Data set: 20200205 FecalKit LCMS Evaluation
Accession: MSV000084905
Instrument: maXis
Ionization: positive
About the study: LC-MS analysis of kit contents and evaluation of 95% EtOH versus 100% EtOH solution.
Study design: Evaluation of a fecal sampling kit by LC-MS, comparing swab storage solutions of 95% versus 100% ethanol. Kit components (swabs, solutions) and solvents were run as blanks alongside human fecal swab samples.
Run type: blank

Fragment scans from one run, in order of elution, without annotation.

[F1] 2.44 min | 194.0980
+++ (above 50% of base peak): 194.0975
+ (below 10%): 86.9436 108.9283 120.9294 130.9744 141.0160 144.9678 148.9693 156.9841 162.0459 171.0407 176.0148 179.0693 179.9734 182.9578

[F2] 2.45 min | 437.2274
+++ (above 50% of base peak): 437.2312
++ (10-50%): 99.9562 253.1211 301.8187 313.8699 347.8726 358.4388 364.8129 376.9782 379.3425 413.4732 415.0707
+ (below 10%): 87.0696 125.0710 140.0433 238.9265 240.9518 300.9049 338.8382 363.9181 422.8972 428.8722

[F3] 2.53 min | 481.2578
+++ (above 50% of base peak): 481.2600
++ (10-50%): 428.7975
+ (below 10%): 82.9899 138.9800 194.0635 269.8986 281.0317 298.7878 303.9299 320.8058 337.0139 346.8468 351.0638 352.8749 356.8788 376.8813 394.9166 402.9741 423.8338 438.7704 438.8441 448.9847

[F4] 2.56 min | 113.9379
+++ (above 50% of base peak): 113.9384
+ (below 10%): 90.9173

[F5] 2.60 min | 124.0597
+++ (above 50% of base peak): 124.0611
++ (10-50%): 83.0253 84.9288
+ (below 10%): 81.0390 81.9045 84.0144 96.9312 96.9651 113.9329 117.9300 122.0416

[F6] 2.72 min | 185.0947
+++ (above 50% of base peak): 185.0936
++ (10-50%): 84.9275 86.9458 97.9390 101.9240 121.9100 139.9623 141.9314 142.9499 143.9339 145.9091 151.9688 161.9856 163.0966 178.9721 180.9979 181.9315
+ (below 10%): 98.9413 133.9528 159.9529 160.9759 167.1174

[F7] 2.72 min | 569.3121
+++ (above 50% of base peak): 569.3161
++ (10-50%): 200.1209
+ (below 10%): 102.0339 167.1210 221.0222 237.9845 308.9227 327.1501 337.3978 381.8392 394.8916 422.9557 434.8504 451.8274 468.8893 476.9722 486.2838 491.3619 491.9397 508.8881 537.2411 537.4875

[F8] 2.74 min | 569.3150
+++ (above 50% of base peak): 569.3157
++ (10-50%): 122.0101 129.0740 184.9230 198.8661 253.0330 254.8307 260.9926 289.0664 313.9019 372.7732 384.3979 413.9465 432.9589 446.8247 463.3676 501.9187 520.9495 552.1957
+ (below 10%): 297.0405 404.7928 414.7869

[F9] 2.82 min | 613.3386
+++ (above 50% of base peak): 613.3407
++ (10-50%): 562.7812
+ (below 10%): 193.0361 290.9034 301.9623 328.9818 341.8150 362.9207 369.7569 370.8663 377.9656 394.8277 444.9724 449.7895 474.7956 497.8775 498.8749 515.7261 519.1452 523.3148 561.0539 574.9977

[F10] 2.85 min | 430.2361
+++ (above 50% of base peak): 216.1098 430.2388
++ (10-50%): 123.0894 159.0431 201.8962 322.9267 341.2429 355.6699 379.4046 401.1039 422.8980
+ (below 10%): 81.0400 115.0142 123.0231 160.0489 278.8509 294.3418 299.1756 354.8953 400.4860 405.4507 408.4542

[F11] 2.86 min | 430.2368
+++ (above 50% of base peak): 430.2391
++ (10-50%): 159.0445 216.1062
+ (below 10%): 99.9582 123.0906 124.0915 148.9923 176.9874 209.0658 217.1158 242.1283 256.1053 327.0154 339.9662 343.9290 360.8821 368.7990 374.7182 397.8745 409.4616 418.4881 427.8984

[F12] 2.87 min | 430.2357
+++ (above 50% of base peak): 216.1075 430.2380
++ (10-50%): 123.0913 159.0444
+ (below 10%): 115.0128 185.9816 200.1366 217.1053 218.1086 251.0887 290.0934 299.0295 305.0190 342.9906 348.8607 366.9398 369.9225 377.9684 389.0693 390.9692 408.4503 419.1003

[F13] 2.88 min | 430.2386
+++ (above 50% of base peak): 216.1041 430.2374
+ (below 10%): 110.9774 123.0874 130.9785 173.0103 176.8920 178.9559 186.9263 217.1167 232.0033 301.0988 310.8417 329.0632 337.9980 344.9432 352.7740 375.0202 376.0412 398.1700 405.4850 414.9147

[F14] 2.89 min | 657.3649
+++ (above 50% of base peak): 657.3694
++ (10-50%): 397.1012 545.3061 574.8105 622.0378
+ (below 10%): 86.0665 123.0173 198.0751 229.9080 251.0415 269.8328 294.9459 352.9260 392.9759 407.0229 450.3584 470.9434 540.9739 577.7698 604.8358 637.7448 640.9452

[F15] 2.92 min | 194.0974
+++ (above 50% of base peak): 194.0986
++ (10-50%): 135.0181
+ (below 10%): 85.0339 89.0321 107.9266 118.9815 121.0008 125.0720 136.0265 138.9799 141.8939 148.0522 148.9872 152.9389 171.9260 172.0337 176.9614 177.9471 178.9355 183.0437 188.9796 191.0360

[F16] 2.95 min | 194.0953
+++ (above 50% of base peak): 194.0990
++ (10-50%): 135.0194
+ (below 10%): 84.9276 97.9657 99.9575 113.0315 130.9801 133.9438 142.9771 148.9822 150.0971 151.9217 151.9453 152.9380 154.9457 155.9477 158.9744 158.9969 160.0327 169.9355 180.9515 187.9560

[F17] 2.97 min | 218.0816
+++ (above 50% of base peak): 106.0349 112.9630 126.9847 130.9748 143.9714 152.9590 154.9651 158.9508 161.1084 162.8969 173.1008 176.9897 201.1116
++ (10-50%): 125.9652 136.8577 140.9969 161.9832 171.0959 171.9241 194.9229

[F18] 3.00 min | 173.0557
+++ (above 50% of base peak): 131.9789 149.9905 173.0584
++ (10-50%): 87.9840 103.9792 131.0268 131.9048 132.9813 149.0322 150.9170 167.9330
+ (below 10%): 84.9301 90.8727 92.9184 97.0356 126.0010 128.9706 130.9119 155.0782 159.1103 159.9735 160.9890

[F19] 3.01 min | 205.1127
+++ (above 50% of base peak): 205.1114
++ (10-50%): 82.8882 112.9623 114.8894 144.9102 152.9085 161.9565 170.0529 178.1000
+ (below 10%): 84.9304 114.9422 132.0023 153.9344 163.9515 164.9315 165.0623 176.8676 176.9902 178.0664 183.0726 196.9724

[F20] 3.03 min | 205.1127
+++ (above 50% of base peak): 205.1126
++ (10-50%): 130.8891 148.9885 165.9179 169.0640 193.0594 194.8900
+ (below 10%): 84.9282 107.0004 128.9594 131.9055 134.0216 139.9762 143.9231 158.9751 165.0940 176.9820 178.1021 178.8615 180.9259 186.9031 200.9274

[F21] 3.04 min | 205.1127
+++ (above 50% of base peak): 205.1127
++ (10-50%): 89.0300 114.9784 120.9727 138.9790 143.9222 160.9896 171.0045 176.9842 178.1031 196.1106
+ (below 10%): 133.0608 164.9955 182.9587 191.0150 195.0026

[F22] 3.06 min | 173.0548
+++ (above 50% of base peak): 131.9792 149.9919
++ (10-50%): 84.9268 87.9834 131.9057 173.0566
+ (below 10%): 89.8766 92.0204 103.9822 132.9862 133.9010 136.9719 139.9771 142.0242 150.9925 153.0456 156.0843 164.9942

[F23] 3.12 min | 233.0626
+++ (above 50% of base peak): 233.0631
++ (10-50%): 84.9284 115.0077 124.9691 152.9090 186.9061 192.9248 195.0457 198.9574 207.1105 212.1174 213.0158 214.9873 221.0237
+ (below 10%): 82.9504 86.0613 178.0068 204.9045 207.0346 210.9359 212.9319 227.9410

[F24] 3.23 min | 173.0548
+++ (above 50% of base peak): 131.9784 149.9892
++ (10-50%): 87.9838 103.9792 108.9665 125.9600 131.9048 132.9881 133.9081 142.0287 145.9519 149.9155 150.9725 156.1176 173.0578
+ (below 10%): 84.9327 86.0040 121.9971 128.9463 134.9654 141.0401 146.9720

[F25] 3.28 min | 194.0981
+++ (above 50% of base peak): 194.0976
++ (10-50%): 84.9284 135.0210
+ (below 10%): 77.0046 102.9198 125.0136 134.8650 135.0898 144.9841 152.9936 165.9508 166.0946 169.9227 188.9003 191.0850

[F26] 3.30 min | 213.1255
+++ (above 50% of base peak): 125.9598 213.1240
++ (10-50%): 84.9258 111.0120 126.9648 143.9768 158.9055 169.0106
+ (below 10%): 99.9595 104.9712 115.0147 129.0277 149.9165 150.0392 152.9267 161.9831 182.0491 183.9119 188.9507 189.9892 195.1024 199.0935

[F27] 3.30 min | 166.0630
+++ (above 50% of base peak): 84.9288 125.9599
++ (10-50%): 143.9709
+ (below 10%): 105.9521 120.9077 123.9865 130.9748 144.0178 151.9560 161.9884

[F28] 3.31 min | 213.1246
+++ (above 50% of base peak): 125.9609 213.1221
++ (10-50%): 84.9299 97.0367 111.0085 131.9053 143.9721 177.0089
+ (below 10%): 82.9889 108.8873 127.0073 127.9512 129.9139 137.0697 144.9679 170.8375 180.0323 184.9664 184.9984 196.9706 197.0912 198.9097

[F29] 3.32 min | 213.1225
+++ (above 50% of base peak): 213.1242
++ (10-50%): 84.9289 125.9609 131.9062
+ (below 10%): 83.9921 98.9451 112.9658 114.9496 127.0115 133.9861 134.9362 140.8929 143.9703 145.0192 153.1041 161.9861 184.9635 194.9111 196.1182

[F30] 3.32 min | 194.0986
+++ (above 50% of base peak): 194.0985
++ (10-50%): 91.0237 99.9534 125.9651 134.9153 135.0197 144.8827 145.1043 148.9880 149.0792 158.9796 164.9975
+ (below 10%): 84.9294 116.9077 137.1520 148.0137 149.9816 150.9507 164.9437 171.0181
